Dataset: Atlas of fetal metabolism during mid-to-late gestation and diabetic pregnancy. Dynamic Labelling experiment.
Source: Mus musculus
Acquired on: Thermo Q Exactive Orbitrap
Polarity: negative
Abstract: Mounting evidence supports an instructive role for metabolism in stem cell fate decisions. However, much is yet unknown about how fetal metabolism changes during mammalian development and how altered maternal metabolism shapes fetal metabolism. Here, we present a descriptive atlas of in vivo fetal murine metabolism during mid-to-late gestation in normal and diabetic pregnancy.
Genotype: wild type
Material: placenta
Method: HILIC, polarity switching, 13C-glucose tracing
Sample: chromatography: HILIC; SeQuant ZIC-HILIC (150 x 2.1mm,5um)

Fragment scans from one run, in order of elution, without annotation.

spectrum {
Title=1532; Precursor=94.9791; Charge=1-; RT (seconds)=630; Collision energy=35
76.9685:100
94.9791:54
}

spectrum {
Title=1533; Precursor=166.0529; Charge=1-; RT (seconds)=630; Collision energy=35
166.0528:100
79.9558:37
80.9637:3
}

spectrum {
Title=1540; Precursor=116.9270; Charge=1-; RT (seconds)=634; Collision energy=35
116.9270:100
99.9243:20
73.0280:4
60.9917:2
}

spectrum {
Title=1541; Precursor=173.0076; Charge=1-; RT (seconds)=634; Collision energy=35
111.0072:100
154.9458:31
85.0280:20
154.9583:7
}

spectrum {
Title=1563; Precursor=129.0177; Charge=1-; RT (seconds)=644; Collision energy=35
85.0280:100
58.9924:42
68.9942:36
129.0176:9
}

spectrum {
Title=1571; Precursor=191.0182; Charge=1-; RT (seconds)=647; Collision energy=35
111.0072:100
87.0072:50
85.0280:32
129.0178:7
191.0182:7
}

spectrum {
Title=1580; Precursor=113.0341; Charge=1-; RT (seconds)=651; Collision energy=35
68.9942:100
113.0340:38
69.0240:19
85.0277:13
94.9789:12
66.0246:10
}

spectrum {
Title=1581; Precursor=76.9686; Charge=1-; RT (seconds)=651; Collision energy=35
76.9685:100
59.9659:1
}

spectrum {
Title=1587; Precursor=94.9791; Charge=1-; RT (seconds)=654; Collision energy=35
76.9685:100
94.9791:55
}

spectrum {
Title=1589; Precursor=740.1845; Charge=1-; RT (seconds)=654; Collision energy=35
128.0337:100
143.0447:36
306.0757:16
153.0658:12
254.0797:11
272.0872:11
210.0869:10
197.0542:9
708.9744:8
160.0060:8
339.1298:8
145.0603:8
175.0172:8
179.0443:7
74.0230:5
70.0572:5
}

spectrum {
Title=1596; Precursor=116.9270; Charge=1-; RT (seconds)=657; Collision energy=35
116.9270:100
99.9242:21
73.0280:2
}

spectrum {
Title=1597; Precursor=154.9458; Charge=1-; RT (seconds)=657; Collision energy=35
154.9460:100
111.0075:1
83.0122:1
78.9575:1
122.8505:1
56.9115:1
}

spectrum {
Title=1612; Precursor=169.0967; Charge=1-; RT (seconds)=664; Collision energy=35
169.0969:100
125.0953:10
71.0121:6
87.0067:3
}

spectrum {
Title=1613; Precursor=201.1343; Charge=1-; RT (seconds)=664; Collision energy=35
156.0763:100
114.0545:55
131.0809:39
201.1345:27
78.9576:8
112.0862:5
113.0703:5
}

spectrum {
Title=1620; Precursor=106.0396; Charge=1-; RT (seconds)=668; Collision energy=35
106.0395:100
65.0129:13
64.0177:8
96.3725:2
65.1314:2
67.7605:2
66.5243:2
}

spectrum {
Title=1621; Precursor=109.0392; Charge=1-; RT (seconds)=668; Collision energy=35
67.0174:100
90.8250:71
72.4477:68
85.6569:59
83.0489:59
86.2143:56
59.0959:55
50.4905:52
70.6412:52
54.9841:52
71.7285:49
}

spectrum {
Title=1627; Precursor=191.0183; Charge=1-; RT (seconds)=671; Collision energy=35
111.0072:100
87.0072:48
85.0280:31
129.0178:10
191.0181:8
}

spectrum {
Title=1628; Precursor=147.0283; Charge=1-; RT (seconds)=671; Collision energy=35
129.0179:100
147.0281:52
85.0278:34
101.0231:25
87.0071:24
103.0382:23
61.9870:14
105.0444:11
}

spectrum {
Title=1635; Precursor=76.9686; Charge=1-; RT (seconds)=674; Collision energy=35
76.9685:100
59.9658:1
}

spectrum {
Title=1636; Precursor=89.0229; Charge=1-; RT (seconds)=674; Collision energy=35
89.0229:100
73.0100:6
71.0124:3
75.0858:2
}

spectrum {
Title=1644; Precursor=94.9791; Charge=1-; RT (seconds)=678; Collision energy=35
76.9685:100
94.9791:54
}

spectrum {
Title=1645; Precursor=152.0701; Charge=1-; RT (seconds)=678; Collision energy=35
122.0361:100
78.3932:84
63.4767:83
53.2381:63
}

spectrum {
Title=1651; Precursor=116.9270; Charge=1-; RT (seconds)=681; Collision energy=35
116.9270:100
99.9243:21
73.0280:1
}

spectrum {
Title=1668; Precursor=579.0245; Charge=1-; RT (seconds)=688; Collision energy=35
78.9575:100
158.9239:93
111.0186:69
272.9565:36
402.9920:28
384.9819:27
96.9680:22
254.9895:19
305.0183:19
323.0284:17
81.9336:10
}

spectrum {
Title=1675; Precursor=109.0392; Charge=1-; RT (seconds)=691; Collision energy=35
67.0174:100
78.9574:72
68.0129:68
71.0127:58
}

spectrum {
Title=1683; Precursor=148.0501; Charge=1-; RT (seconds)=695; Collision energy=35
56.7827:100
61.5268:96
72.0322:95
104.1027:94
}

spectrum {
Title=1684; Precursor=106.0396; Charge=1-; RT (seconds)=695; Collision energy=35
106.0395:100
65.0131:15
64.0177:12
97.0882:2
}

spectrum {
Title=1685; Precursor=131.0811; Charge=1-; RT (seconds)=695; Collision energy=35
131.0810:100
87.0437:8
89.0127:5
56.0855:3
58.0786:3
}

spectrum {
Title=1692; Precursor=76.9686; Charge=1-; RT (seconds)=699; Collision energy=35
76.9685:100
59.9657:1
}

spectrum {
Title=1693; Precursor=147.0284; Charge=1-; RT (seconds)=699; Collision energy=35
147.0276:100
129.0176:34
61.9866:33
87.0074:31
98.9324:27
}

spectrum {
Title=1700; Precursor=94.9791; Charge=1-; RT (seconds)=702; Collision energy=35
76.9685:100
94.9791:52
}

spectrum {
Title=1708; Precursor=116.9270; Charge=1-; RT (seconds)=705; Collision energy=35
116.9269:100
99.9243:21
73.0281:1
}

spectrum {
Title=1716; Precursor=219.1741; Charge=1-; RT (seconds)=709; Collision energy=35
219.1742:100
78.9575:2
147.5131:1
123.5189:1
75.5215:1
155.7314:1
190.2780:1
208.7469:1
78.5163:1
83.8049:1
64.5255:1
}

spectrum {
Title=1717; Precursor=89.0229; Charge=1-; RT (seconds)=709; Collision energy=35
89.0228:100
73.0101:7
71.0122:4
}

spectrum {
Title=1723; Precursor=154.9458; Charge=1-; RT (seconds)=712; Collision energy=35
154.9461:100
136.9346:1
76.9685:1
131.9043:1
}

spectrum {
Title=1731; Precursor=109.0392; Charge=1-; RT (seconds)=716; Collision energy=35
91.1834:100
72.4428:58
95.0406:54
80.4797:51
56.3608:42
}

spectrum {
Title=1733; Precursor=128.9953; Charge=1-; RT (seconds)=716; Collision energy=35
128.9953:100
58.9924:72
68.9942:60
85.0278:9
96.9465:3
}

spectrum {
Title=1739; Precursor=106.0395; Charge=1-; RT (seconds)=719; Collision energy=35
106.0395:100
65.0131:13
64.0177:8
}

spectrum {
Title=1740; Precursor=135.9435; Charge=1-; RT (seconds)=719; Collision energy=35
109.9404:100
135.9435:65
}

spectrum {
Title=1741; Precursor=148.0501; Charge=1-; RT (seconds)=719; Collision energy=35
105.0466:100
88.0989:93
}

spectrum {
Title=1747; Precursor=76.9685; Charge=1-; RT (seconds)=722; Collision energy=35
76.9685:100
59.9658:1
}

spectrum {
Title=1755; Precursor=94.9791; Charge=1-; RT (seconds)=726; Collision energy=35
76.9685:100
94.9791:48
}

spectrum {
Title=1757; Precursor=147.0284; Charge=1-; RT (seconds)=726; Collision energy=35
147.0280:100
87.0070:33
110.0851:28
}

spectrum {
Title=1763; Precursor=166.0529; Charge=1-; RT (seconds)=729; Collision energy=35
166.0528:100
79.9558:35
80.9636:3
}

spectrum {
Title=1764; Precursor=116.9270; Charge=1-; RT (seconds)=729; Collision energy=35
116.9269:100
99.9242:20
73.0280:2
}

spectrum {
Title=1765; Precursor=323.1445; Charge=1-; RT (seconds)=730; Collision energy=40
89.0229:100
143.0810:69
71.0123:58
101.0229:53
59.0124:35
119.0335:27
113.0228:21
323.1440:14
72.9915:11
85.0281:7
161.0908:6
}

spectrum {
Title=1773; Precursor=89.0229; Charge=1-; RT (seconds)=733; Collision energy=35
89.0228:100
73.0098:6
87.0069:4
74.1092:3
70.0649:3
}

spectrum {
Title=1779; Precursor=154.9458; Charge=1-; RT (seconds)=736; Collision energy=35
154.9460:100
76.9685:1
136.9347:1
}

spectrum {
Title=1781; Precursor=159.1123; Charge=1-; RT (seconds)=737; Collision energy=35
159.1124:100
78.9575:17
115.0752:2
60.0607:1
118.9398:1
}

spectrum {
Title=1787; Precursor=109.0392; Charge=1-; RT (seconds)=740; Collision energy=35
68.0124:100
57.1837:93
62.6304:88
105.2163:83
53.9880:79
}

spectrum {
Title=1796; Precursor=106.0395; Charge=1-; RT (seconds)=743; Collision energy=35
106.0395:100
65.0130:16
64.0177:9
67.4750:2
63.7523:2
}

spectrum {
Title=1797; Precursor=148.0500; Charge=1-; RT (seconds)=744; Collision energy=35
114.6621:100
60.7249:90
}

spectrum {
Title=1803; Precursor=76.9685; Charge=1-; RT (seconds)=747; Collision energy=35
76.9685:100
58.9703:1
}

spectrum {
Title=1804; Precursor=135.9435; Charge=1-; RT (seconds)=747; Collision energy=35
109.9405:100
135.9436:73
}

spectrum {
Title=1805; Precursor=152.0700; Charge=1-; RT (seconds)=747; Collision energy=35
152.0695:100
140.1636:49
54.9323:42
}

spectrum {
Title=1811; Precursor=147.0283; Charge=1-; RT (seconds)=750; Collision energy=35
147.0282:100
61.9869:97
85.0278:63
105.0431:38
50.9308:33
52.9576:28
51.0059:27
}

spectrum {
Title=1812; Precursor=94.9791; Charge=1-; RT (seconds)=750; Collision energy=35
76.9685:100
94.9791:49
}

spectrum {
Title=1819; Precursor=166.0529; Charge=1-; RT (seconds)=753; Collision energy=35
166.0529:100
79.9558:36
80.9637:2
}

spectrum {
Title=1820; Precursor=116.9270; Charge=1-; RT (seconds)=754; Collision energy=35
116.9270:100
99.9243:21
73.0281:2
}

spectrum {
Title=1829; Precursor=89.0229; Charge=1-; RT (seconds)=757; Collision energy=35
89.0228:100
73.0099:6
87.0069:5
66.9725:3
}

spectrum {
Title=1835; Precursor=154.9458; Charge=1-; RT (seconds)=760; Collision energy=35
154.9456:100
76.9684:1
136.9339:1
136.9474:1
105.9896:1
140.8351:1
}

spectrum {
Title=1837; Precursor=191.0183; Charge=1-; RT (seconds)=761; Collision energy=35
111.0072:100
87.0072:52
85.0279:31
191.0182:11
129.0178:6
}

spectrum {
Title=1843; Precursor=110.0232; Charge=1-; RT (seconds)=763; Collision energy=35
68.0128:100
67.0173:87
83.0122:80
101.0095:56
}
